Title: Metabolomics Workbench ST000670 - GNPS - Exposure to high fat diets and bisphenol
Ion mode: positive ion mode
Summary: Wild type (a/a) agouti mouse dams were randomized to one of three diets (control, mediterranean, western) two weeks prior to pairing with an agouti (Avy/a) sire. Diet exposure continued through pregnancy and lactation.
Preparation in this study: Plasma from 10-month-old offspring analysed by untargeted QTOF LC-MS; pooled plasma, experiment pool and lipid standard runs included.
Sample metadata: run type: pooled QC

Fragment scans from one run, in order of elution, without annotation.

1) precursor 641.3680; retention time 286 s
455.129[0.05]
510.189[0.06]
511.192[0.16]
512.194[0.11]
567.254[0.07]
568.257[0.12]
623.317[0.14]
624.321[1.00]

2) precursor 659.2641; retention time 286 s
455.129[0.07]
456.128[0.05]
511.192[0.20]
512.192[0.29]
567.258[0.07]
568.256[0.18]
623.319[0.06]
624.319[1.00]
641.349[0.05]
659.265[0.54]

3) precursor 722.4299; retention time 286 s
102.128[0.26]
509.183[0.05]
565.247[0.04]
621.311[0.69]
624.320[0.05]
659.268[0.10]
722.429[1.00]

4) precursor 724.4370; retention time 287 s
102.127[0.09]
509.185[0.10]
565.247[0.06]
621.312[1.00]
622.312[0.06]
623.318[0.16]
722.430[0.62]
724.431[0.34]

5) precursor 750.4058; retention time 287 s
129.102[0.20]
509.184[0.09]
621.311[1.00]
622.315[0.22]
623.319[0.51]
683.230[0.13]
722.428[0.61]
724.381[0.22]
724.428[0.67]
750.408[0.18]

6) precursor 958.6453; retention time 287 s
184.073[0.07]
509.186[0.08]
565.248[0.09]
621.311[1.00]
824.579[0.04]
842.589[0.58]
958.643[0.52]

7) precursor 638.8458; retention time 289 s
223.052[0.13]
279.115[0.14]
335.177[0.14]
453.123[0.21]
509.184[0.68]
510.188[0.27]
565.247[0.42]
566.251[0.28]
621.307[0.82]
622.312[1.00]

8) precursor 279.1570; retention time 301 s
98.976[0.35]
116.987[0.16]
149.022[1.00]
177.006[0.21]
177.043[0.30]
195.017[0.49]
195.055[0.27]
201.046[0.16]
219.057[0.69]
237.065[0.18]

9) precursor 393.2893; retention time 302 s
149.022[0.88]
150.026[0.87]
151.027[0.47]
167.034[0.09]
168.036[0.12]
169.041[0.07]
280.161[0.09]
281.164[0.07]
383.329[1.00]
393.292[0.54]

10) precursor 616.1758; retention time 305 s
174.148[0.03]
325.310[0.04]
458.420[0.33]
498.149[0.02]
557.162[0.14]
616.176[1.00]

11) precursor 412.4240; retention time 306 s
59.063[1.00]
88.111[0.13]
175.130[0.09]
203.129[0.11]
301.142[0.12]
354.368[0.09]
367.268[0.11]
395.262[0.74]
395.391[0.32]
412.423[0.44]

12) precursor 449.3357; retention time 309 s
59.062[0.48]
149.023[1.00]
167.033[0.08]
279.160[0.06]
391.285[0.19]
449.336[0.26]

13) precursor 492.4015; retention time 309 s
102.128[1.00]
149.021[0.08]
307.111[0.14]
363.172[0.17]
391.286[0.21]
419.235[0.17]
449.339[0.71]
449.415[0.06]
475.296[0.35]
492.408[0.47]

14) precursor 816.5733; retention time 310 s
184.073[0.50]
616.174[0.03]
675.425[0.03]
675.543[0.61]
816.574[1.00]

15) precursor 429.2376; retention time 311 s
147.115[0.11]
165.090[0.27]
215.143[0.06]
229.002[0.12]
279.111[0.05]
335.180[0.07]
361.098[0.17]
417.159[1.00]
429.242[0.35]

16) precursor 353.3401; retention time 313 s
69.070[0.20]
177.169[0.07]
350.243[0.11]
350.342[1.00]

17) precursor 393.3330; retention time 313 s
149.023[0.88]
150.025[0.74]
151.027[0.41]
167.035[0.13]
168.038[0.15]
169.038[0.11]
348.329[0.12]
350.339[0.33]
353.360[1.00]
393.332[0.89]

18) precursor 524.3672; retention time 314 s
174.148[0.07]
184.072[0.06]
325.310[0.17]
458.420[1.00]
506.357[0.05]
524.371[0.22]

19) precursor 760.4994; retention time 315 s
184.073[0.28]
514.457[0.35]
549.487[0.09]
638.451[0.44]
697.525[1.00]
760.501[0.23]

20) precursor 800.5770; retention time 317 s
184.072[0.21]
391.282[0.07]
758.565[0.04]
780.550[0.04]
796.541[0.11]
798.560[0.51]
800.574[1.00]

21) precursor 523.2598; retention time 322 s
107.050[0.04]
117.070[0.03]
131.085[0.07]
159.019[0.10]
159.080[0.49]
215.084[0.09]
253.122[0.05]
352.353[0.05]
383.332[0.37]
523.259[1.00]

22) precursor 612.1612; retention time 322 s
223.063[0.26]
225.043[0.13]
281.050[0.12]
297.083[0.57]
299.061[1.00]
355.070[0.71]
373.080[0.15]
523.261[0.88]
595.137[0.21]
612.160[0.59]

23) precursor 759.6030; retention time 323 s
184.073[0.52]
185.075[0.06]
219.174[0.06]
524.278[0.05]
618.451[0.04]
680.438[0.16]
701.560[0.67]
739.510[1.00]

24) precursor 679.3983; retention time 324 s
59.062[0.09]
340.357[0.16]
519.370[0.03]
621.347[0.06]
653.439[0.69]
670.466[0.19]
679.398[1.00]

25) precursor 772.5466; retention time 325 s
184.073[0.12]
711.492[1.00]
772.548[0.74]

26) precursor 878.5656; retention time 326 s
184.073[0.05]
601.518[1.00]
711.495[0.16]
772.548[0.47]
861.546[0.14]
878.575[0.23]

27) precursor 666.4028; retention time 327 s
621.345[1.00]
643.325[0.07]
649.339[0.08]
653.440[0.27]

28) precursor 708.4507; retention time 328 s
88.112[0.11]
184.073[0.38]
621.343[0.07]
701.557[1.00]

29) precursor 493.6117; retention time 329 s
102.128[0.07]
307.111[0.05]
363.169[0.11]
429.373[0.30]
430.376[0.17]
447.345[0.12]
448.352[0.12]
469.328[0.10]
469.363[1.00]
475.290[0.08]

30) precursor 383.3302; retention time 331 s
349.350[0.09]
352.356[1.00]
366.372[0.62]
383.330[0.85]

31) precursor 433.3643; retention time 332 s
97.105[0.07]
167.070[0.15]
307.302[0.10]
383.335[0.11]
413.349[0.11]
415.349[0.08]
431.275[0.08]
431.351[0.78]
431.380[1.00]
433.367[0.62]

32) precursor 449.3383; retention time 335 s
59.062[1.00]
149.022[0.31]
165.091[0.10]
289.180[0.16]
307.185[0.09]
413.262[0.08]
429.365[0.08]
430.376[0.13]
447.346[0.51]
447.381[0.13]

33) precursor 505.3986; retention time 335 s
59.062[1.00]
149.020[0.14]
165.090[0.08]
167.071[0.08]
391.284[0.10]
436.329[0.11]
447.338[0.18]
447.375[0.09]
449.350[0.98]
505.399[0.58]

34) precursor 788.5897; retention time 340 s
184.073[0.45]
730.537[0.50]
754.536[1.00]
788.601[0.30]

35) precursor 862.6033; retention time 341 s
184.073[0.09]
219.174[0.05]
804.552[0.72]
829.583[1.00]
862.600[0.24]

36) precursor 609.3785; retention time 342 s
59.062[0.27]
327.079[0.26]
383.141[0.28]
439.201[0.72]
495.264[0.40]
551.329[0.53]
607.452[0.03]
609.381[1.00]

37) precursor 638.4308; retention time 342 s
88.113[0.26]
383.145[0.09]
439.201[0.21]
495.265[0.10]
509.184[0.17]
551.327[0.31]
565.246[0.21]
609.381[0.62]
621.309[1.00]
638.432[0.86]

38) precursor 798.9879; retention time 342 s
184.073[0.12]
282.280[0.13]
518.491[0.04]
536.502[0.13]
554.514[0.55]
572.523[1.00]
616.171[0.11]
703.573[0.14]
734.570[0.65]

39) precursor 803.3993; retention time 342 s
219.174[1.00]
220.177[0.79]
221.180[0.19]
786.532[0.29]

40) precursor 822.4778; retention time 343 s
184.073[0.19]
219.174[0.05]
220.178[0.05]
221.180[0.02]
804.553[0.49]
822.482[1.00]

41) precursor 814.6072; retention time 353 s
184.073[0.32]
756.554[1.00]
814.603[0.21]

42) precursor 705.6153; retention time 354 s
184.074[1.00]
185.076[0.33]
186.078[0.13]
627.534[0.06]

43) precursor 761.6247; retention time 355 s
184.073[0.41]
542.489[0.33]
666.481[0.46]
703.573[1.00]
725.555[0.99]

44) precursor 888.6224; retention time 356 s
184.073[0.12]
341.304[0.06]
627.534[0.47]
628.538[0.65]
830.570[1.00]
888.620[0.19]

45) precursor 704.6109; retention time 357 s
184.073[1.00]
185.076[0.27]
686.567[0.05]

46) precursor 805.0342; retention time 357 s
146.981[0.05]
184.073[1.00]
185.077[0.16]
599.501[0.05]
621.484[0.31]
622.488[0.17]
704.578[0.38]
745.476[0.28]
746.481[0.22]
782.570[0.11]

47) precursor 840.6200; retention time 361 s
184.073[0.12]
782.570[1.00]
840.620[0.20]

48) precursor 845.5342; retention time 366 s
184.073[0.19]
660.365[0.01]
662.464[0.01]
729.588[0.23]
785.453[0.01]
786.455[0.15]
828.554[0.01]
845.528[1.00]

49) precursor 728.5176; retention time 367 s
146.981[0.04]
161.132[0.02]
184.072[0.06]
369.350[0.42]
545.453[0.05]
545.510[0.08]
669.452[0.07]
669.500[0.13]
683.487[0.03]
728.521[1.00]

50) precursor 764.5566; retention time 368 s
184.073[0.32]
623.503[0.21]
756.553[1.00]

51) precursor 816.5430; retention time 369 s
184.073[0.38]
805.554[0.06]
805.622[0.10]
806.569[1.00]
807.574[0.23]
808.577[0.22]
809.581[0.08]

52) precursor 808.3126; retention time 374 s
184.073[1.00]
185.076[0.22]
186.077[0.07]
805.981[0.05]

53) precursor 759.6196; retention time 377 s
125.000[0.09]
184.073[1.00]
184.864[0.04]
184.960[0.07]
185.075[0.32]
757.142[0.16]

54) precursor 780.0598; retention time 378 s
125.000[0.05]
184.073[1.00]
185.076[0.21]
597.484[0.11]
721.475[0.14]
758.566[0.34]
759.571[0.87]
760.572[0.25]

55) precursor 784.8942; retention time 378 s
184.073[1.00]
185.076[0.42]
186.077[0.19]
782.062[0.08]

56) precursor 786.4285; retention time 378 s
184.073[1.00]
185.076[0.38]
186.077[0.26]
187.080[0.04]
784.574[0.72]

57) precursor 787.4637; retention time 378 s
184.073[1.00]
185.076[0.46]
186.077[0.45]
187.082[0.11]
758.566[0.12]
782.567[0.15]
784.573[0.11]
785.578[0.57]

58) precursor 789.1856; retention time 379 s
184.072[0.13]
186.076[0.04]
758.570[0.05]
759.568[0.05]
782.573[0.07]
786.583[0.45]
787.586[1.00]

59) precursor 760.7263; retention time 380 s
124.999[0.05]
184.073[1.00]
185.076[0.49]
186.077[0.26]
758.141[0.11]

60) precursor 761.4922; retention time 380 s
184.073[1.00]
185.076[0.36]
186.077[0.24]
